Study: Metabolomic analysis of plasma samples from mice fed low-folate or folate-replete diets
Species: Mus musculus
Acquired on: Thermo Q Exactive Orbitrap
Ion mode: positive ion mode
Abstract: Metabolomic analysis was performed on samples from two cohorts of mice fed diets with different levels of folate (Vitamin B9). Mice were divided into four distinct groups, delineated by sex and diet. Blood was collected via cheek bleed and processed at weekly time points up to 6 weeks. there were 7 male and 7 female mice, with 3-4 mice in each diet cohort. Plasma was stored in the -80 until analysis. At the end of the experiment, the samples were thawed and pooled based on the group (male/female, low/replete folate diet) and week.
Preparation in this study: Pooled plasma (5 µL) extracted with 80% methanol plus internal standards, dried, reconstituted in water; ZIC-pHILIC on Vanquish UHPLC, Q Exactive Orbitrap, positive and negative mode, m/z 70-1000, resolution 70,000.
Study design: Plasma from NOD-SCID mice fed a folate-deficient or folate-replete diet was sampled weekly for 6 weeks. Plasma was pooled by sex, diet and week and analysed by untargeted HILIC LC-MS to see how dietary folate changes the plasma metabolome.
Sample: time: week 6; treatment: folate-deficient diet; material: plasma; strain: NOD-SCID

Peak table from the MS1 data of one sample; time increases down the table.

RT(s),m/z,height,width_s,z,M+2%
370,74.087,1.2e5,13,-,-
370,234.918,1.1e5,38,-,-
370,170.118,1.1e5,8,-,-
370,178.072,8.9e4,15,-,-
372,159.028,4.3e5,17,-,-
372,139.050,2.7e5,23,-,-
372,313.052,2.6e5,11,-,-
372,235.165,2.2e5,9,-,-
372,91.107,1.9e5,14,-,-
372,874.784,1.9e5,7,-,-
372,421.200,1.4e5,31,-,-
372,215.103,1.4e5,40,-,-
372,371.315,1.0e5,21,-,-
372,227.103,1.0e5,24,-,-
373,704.577,2.2e5,62,-,-
373,137.003,2.1e5,15,-,-
373,136.097,2.1e5,19,-,-
373,134.081,1.8e5,36,-,-
373,148.060,1.5e5,18,-,-
373,84.396,1.5e5,25,-,-
373,575.125,1.5e5,12,-,-
373,422.184,1.4e5,37,-,-
373,804.549,1.4e5,15,-,-
373,221.034,1.3e5,18,-,-
373,137.054,1.2e5,8,-,-
373,370.354,9.4e4,25,-,-
373,210.113,7.8e4,31,-,-
374,199.181,5.6e5,26,-,-
374,119.083,3.9e5,14,-,-
374,502.158,3.6e5,18,-,-
374,137.051,3.6e5,14,-,-
374,809.585,3.3e5,71,-,-
374,248.170,2.8e5,241,-,-
374,137.089,1.9e5,9,-,-
374,137.005,1.7e5,17,-,-
374,172.153,1.3e5,255,-,-
374,292.066,1.2e5,12,-,-
374,110.035,9.6e4,8,-,-
375,185.165,6.3e5,28,-,-
375,212.104,5.8e5,37,-,-
